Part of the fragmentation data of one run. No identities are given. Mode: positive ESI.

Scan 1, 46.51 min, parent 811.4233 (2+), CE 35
#mass	INTENSITY %
666.429	13
680.351	51
681.393	3
723.022	12
728.184	6
736.931	100
737.981	3
788.310	13
788.923	5
793.551	9
794.372	3
802.066	3
994.589	2
995.506	2
1065.427	4
1066.479	5
1164.459	7
1165.524	17
1166.488	4
1221.427	2
1222.496	7
1223.514	2

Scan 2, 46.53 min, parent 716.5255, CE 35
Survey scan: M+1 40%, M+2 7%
#mass	INTENSITY %
575.393	100

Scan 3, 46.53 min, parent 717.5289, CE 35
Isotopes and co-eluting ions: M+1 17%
#mass	INTENSITY %
576.363	100

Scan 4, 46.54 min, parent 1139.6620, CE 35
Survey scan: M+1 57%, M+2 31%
#mass	INTENSITY %
1010.512	4
1053.594	2
1081.578	100
1082.559	4
1111.607	3
1121.574	41

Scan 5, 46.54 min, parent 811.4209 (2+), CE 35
#mass	INTENSITY %
665.731	4
666.367	9
667.040	5
679.779	10
680.464	48
681.414	3
722.949	14
723.701	4
728.062	5
736.441	20
737.062	100
788.527	19
793.652	7
794.455	3
1065.412	5
1066.478	7
1164.564	8
1165.520	18
1166.555	6
1221.471	2
1222.519	6
1223.522	3

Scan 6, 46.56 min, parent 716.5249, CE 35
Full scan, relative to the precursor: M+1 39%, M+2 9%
#mass	INTENSITY %
575.465	100

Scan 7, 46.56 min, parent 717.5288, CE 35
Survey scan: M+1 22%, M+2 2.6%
#mass	INTENSITY %
576.365	100

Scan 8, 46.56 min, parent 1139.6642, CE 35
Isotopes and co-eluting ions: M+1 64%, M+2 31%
#mass	INTENSITY %
1010.453	5
1053.486	3
1081.555	100
1082.593	3
1111.559	3
1121.599	37

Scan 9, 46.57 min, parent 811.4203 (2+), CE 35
#mass	INTENSITY %
666.213	16
667.004	6
680.259	51
680.965	17
722.765	12
723.408	4
728.120	8
736.786	100
737.550	37
788.586	20
793.668	14
994.418	3
995.463	2
1065.381	5
1066.470	8
1067.531	3
1164.487	8
1165.495	22
1166.474	6
1221.564	3
1222.559	9
1223.563	3

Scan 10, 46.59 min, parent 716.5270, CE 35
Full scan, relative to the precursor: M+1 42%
#mass	INTENSITY %
575.424	100

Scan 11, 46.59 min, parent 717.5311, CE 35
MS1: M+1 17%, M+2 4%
#mass	INTENSITY %
575.780	17
576.473	100

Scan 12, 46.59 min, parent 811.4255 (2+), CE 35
#mass	INTENSITY %
666.300	10
667.097	3
680.205	54
680.954	17
722.781	13
723.523	5
736.761	100
737.451	35
788.589	26
793.635	13
794.585	4
802.106	4
994.435	3
995.483	4
1065.440	4
1066.443	8
1164.434	9
1165.513	20
1166.511	7
1221.490	4
1222.469	10
1223.577	4

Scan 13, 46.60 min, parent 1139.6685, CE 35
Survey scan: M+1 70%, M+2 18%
#mass	INTENSITY %
1010.614	4
1053.564	3
1081.526	100
1082.540	4
1111.570	3
1121.551	36

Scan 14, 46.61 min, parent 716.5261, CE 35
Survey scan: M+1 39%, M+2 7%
#mass	INTENSITY %
575.423	100

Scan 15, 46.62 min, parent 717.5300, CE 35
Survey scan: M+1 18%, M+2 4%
#mass	INTENSITY %
575.633	14
576.434	100

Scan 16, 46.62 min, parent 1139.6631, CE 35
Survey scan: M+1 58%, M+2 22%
#mass	INTENSITY %
1010.503	4
1053.501	3
1081.543	100
1082.633	3
1111.645	2
1121.588	37

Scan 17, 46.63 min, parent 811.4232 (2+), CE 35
#mass	INTENSITY %
666.200	12
666.979	4
679.923	19
680.549	47
722.815	14
723.578	6
728.146	5
736.799	100
737.453	35
788.328	17
789.066	10
793.593	13
794.578	3
802.119	3
995.579	4
1065.417	4
1066.418	8
1164.520	8
1165.595	17
1166.573	6
1221.423	3
1222.540	9

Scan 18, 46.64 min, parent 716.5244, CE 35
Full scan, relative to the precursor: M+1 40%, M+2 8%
#mass	INTENSITY %
575.411	100

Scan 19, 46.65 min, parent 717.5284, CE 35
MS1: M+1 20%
#mass	INTENSITY %
575.596	16
576.419	100

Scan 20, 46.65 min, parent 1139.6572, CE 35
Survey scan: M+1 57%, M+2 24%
#mass	INTENSITY %
1010.415	3
1053.547	2
1081.574	100
1082.662	3
1111.486	3
1121.597	38

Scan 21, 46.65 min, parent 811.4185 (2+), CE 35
#mass	INTENSITY %
665.871	4
666.520	9
680.375	52
681.418	2
722.808	11
723.523	3
728.134	5
736.933	100
737.879	2
788.362	17
789.099	5
793.614	8
794.571	3
802.156	5
995.512	2
1065.376	3
1066.496	5
1164.455	7
1165.512	16
1166.564	5
1222.568	9
1223.514	3

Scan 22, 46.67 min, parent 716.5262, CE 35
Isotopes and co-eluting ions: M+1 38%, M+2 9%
#mass	INTENSITY %
575.450	100

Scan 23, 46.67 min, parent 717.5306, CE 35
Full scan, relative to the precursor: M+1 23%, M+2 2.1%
#mass	INTENSITY %
575.569	18
576.437	100

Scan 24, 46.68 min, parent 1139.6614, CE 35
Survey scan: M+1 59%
#mass	INTENSITY %
1010.435	4
1053.582	3
1081.508	100
1082.643	4
1111.608	2
1121.579	38

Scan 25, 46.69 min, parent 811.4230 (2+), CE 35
#mass	INTENSITY %
666.264	12
667.012	2
671.707	3
680.248	40
680.963	12
722.815	13
723.617	4
728.244	6
736.437	17
737.096	100
788.294	13
789.004	8
793.627	9
995.461	3
1065.395	4
1066.463	7
1164.486	8
1165.532	14
1166.657	7
1221.534	3
1222.485	7
1223.451	3

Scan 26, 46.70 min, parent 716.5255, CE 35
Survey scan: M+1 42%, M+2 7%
#mass	INTENSITY %
575.392	100

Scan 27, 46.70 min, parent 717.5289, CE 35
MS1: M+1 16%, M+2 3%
#mass	INTENSITY %
575.584	16
576.458	100

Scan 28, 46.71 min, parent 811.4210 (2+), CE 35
#mass	INTENSITY %
666.254	9
666.860	2
680.375	46
681.450	4
722.829	14
723.512	3
728.026	6
736.943	100
738.032	3
788.366	12
789.108	6
793.682	9
794.565	2
802.057	3
995.393	2
1065.521	3
1066.486	6
1164.523	5
1165.562	15
1166.599	4
1222.529	7
1223.573	3

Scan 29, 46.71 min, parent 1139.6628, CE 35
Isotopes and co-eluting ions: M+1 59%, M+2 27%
#mass	INTENSITY %
1010.509	4
1053.647	3
1081.543	100
1082.495	4
1111.539	3
1121.574	41

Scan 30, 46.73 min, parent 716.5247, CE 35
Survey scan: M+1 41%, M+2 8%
#mass	INTENSITY %
575.482	100

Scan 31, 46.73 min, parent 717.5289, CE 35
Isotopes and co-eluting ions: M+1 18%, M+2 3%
#mass	INTENSITY %
575.665	20
576.479	100

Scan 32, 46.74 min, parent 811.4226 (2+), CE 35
#mass	INTENSITY %
666.305	15
667.023	3
679.826	10
680.470	55
681.455	4
722.854	13
723.605	4
727.950	5
736.750	100
737.580	31
788.496	19
793.328	3
794.118	8
995.406	4
1065.634	4
1066.522	7
1164.583	7
1165.545	18
1166.587	6
1221.609	3
1222.565	9
1223.643	3

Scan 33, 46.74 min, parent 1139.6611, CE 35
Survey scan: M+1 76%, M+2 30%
#mass	INTENSITY %
1010.459	4
1053.653	4
1081.570	100
1082.510	3
1111.510	3
1121.595	38

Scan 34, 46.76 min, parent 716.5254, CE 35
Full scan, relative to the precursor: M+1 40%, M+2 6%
#mass	INTENSITY %
575.437	100

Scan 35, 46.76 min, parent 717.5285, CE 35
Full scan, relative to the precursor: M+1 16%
#mass	INTENSITY %
575.546	13
576.455	100

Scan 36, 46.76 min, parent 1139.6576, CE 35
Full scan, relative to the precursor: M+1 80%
#mass	INTENSITY %
1010.532	4
1053.553	3
1081.577	100
1082.654	3
1121.590	36

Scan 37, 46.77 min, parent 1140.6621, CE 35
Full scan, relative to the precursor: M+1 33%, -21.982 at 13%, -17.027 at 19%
#mass	INTENSITY %
1010.559	4
1011.665	4
1053.578	2
1054.637	3
1081.540	85
1082.598	100
1111.696	2
1112.658	3
1121.558	30
1122.579	43

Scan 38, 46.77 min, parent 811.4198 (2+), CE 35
#mass	INTENSITY %
665.837	4
666.567	15
680.359	58
722.957	15
727.739	4
728.616	5
736.787	100
737.425	27
738.108	3
788.599	19
793.620	12
794.405	3
802.142	3
995.383	3
1065.456	5
1066.453	8
1164.455	9
1165.531	18
1166.574	5
1221.452	3
1222.506	9
1223.536	3

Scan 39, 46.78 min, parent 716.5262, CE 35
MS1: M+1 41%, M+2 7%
#mass	INTENSITY %
575.451	100

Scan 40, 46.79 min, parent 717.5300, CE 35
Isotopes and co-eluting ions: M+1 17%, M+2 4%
#mass	INTENSITY %
575.660	16
576.499	100

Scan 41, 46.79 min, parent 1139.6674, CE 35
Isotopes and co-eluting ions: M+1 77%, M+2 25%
#mass	INTENSITY %
1010.611	5
1053.566	4
1081.591	100
1082.532	3
1111.522	3
1121.580	40

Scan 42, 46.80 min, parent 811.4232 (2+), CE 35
#mass	INTENSITY %
666.190	15
680.211	47
680.966	11
722.353	3
723.069	13
727.702	4
728.407	3
736.740	100
737.448	23
788.316	17
789.047	5
793.221	5
794.038	7
801.823	3
995.438	3
1065.492	5
1066.455	7
1164.461	9
1165.513	16
1166.565	5
1221.557	4
1222.518	6

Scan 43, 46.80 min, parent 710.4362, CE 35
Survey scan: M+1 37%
#mass	INTENSITY %
201.142	18
223.037	20
227.040	14
261.971	24
331.270	26
432.137	23
444.006	16
453.722	23
454.501	17
478.040	23
482.308	28
548.220	17
561.429	25
598.968	52
611.450	15
612.649	100
625.332	33
664.750	44
665.434	76
667.414	14
674.323	18
692.762	25

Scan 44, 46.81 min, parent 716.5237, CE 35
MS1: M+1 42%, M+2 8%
#mass	INTENSITY %
575.428	100

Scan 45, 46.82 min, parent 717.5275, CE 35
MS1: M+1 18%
#mass	INTENSITY %
575.657	16
576.489	100

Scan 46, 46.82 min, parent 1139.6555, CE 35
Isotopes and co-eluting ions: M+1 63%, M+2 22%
#mass	INTENSITY %
1010.579	4
1053.515	2
1081.556	100
1082.561	3
1111.599	3
1121.563	41

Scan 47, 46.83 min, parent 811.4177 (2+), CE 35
#mass	INTENSITY %
666.202	9
667.028	5
680.265	45
680.962	14
723.035	17
727.725	3
728.573	3
736.491	20
737.094	100
788.312	19
789.075	7
793.600	10
802.042	5
995.410	4
1065.505	4
1066.573	6
1164.454	9
1165.517	17
1166.764	8
1221.682	4
1222.530	7
1223.593	4

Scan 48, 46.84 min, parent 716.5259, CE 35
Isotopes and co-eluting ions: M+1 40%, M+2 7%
#mass	INTENSITY %
575.455	100

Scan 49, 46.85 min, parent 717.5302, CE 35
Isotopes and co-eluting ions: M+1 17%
#mass	INTENSITY %
575.869	36
576.477	100

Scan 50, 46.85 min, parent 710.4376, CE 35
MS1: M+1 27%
#mass	INTENSITY %
249.299	12
283.110	9
340.709	9
401.464	10
425.401	10
434.362	8
437.285	13
445.456	8
479.412	9
481.434	10
482.548	9
506.845	17
566.027	14
569.507	18
598.520	16
605.453	8
608.826	25
609.527	15
647.598	8
665.150	100
684.779	14
693.560	22

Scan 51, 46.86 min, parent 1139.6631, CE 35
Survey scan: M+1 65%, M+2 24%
#mass	INTENSITY %
1010.483	3
1053.619	3
1081.565	100
1082.592	3
1111.585	3
1121.560	41

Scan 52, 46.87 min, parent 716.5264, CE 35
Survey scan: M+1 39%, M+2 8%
#mass	INTENSITY %
575.430	100

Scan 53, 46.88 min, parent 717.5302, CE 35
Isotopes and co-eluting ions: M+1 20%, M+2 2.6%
#mass	INTENSITY %
575.658	17
576.438	100

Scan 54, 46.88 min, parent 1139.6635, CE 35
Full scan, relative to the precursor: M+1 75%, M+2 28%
#mass	INTENSITY %
1010.542	3
1053.605	3
1081.546	100
1082.642	4
1111.670	3
1121.600	38

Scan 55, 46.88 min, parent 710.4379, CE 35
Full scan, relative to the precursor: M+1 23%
#mass	INTENSITY %
317.924	15
330.261	16
335.135	9
362.325	10
448.992	14
455.209	8
478.201	15
482.524	20
496.887	21
510.323	13
513.528	16
516.587	11
570.554	10
587.770	7
594.675	13
608.366	17
609.333	17
612.430	15
635.037	17
664.706	55
665.430	100
692.380	29

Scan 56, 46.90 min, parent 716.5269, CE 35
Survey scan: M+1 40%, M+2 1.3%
#mass	INTENSITY %
575.386	100

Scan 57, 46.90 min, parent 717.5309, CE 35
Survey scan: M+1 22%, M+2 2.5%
#mass	INTENSITY %
575.700	18
576.485	100

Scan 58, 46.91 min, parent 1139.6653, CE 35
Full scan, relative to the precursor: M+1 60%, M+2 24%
#mass	INTENSITY %
1010.472	4
1053.618	2
1081.569	100
1082.569	3
1111.483	3
1121.557	41

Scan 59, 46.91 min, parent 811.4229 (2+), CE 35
#mass	INTENSITY %
308.248	4
666.275	14
680.383	72
681.417	5
722.852	14
723.597	5
728.063	9
736.786	100
737.466	38
788.490	23
793.311	6
794.164	7
802.190	5
995.508	5
1065.420	5
1066.454	8
1164.477	7
1165.540	21
1166.513	6
1221.541	4
1222.550	9
1223.494	4

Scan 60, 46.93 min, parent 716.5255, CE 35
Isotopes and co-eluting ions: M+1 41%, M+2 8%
#mass	INTENSITY %
575.428	100

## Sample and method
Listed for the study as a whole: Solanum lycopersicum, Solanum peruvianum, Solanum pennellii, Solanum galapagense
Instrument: LTQ-FT (Thermo Fisher Scientific)
Sample: tissue: fruit; organism: Solanum pimpinellifolium; cultivar: LA1589
Dataset: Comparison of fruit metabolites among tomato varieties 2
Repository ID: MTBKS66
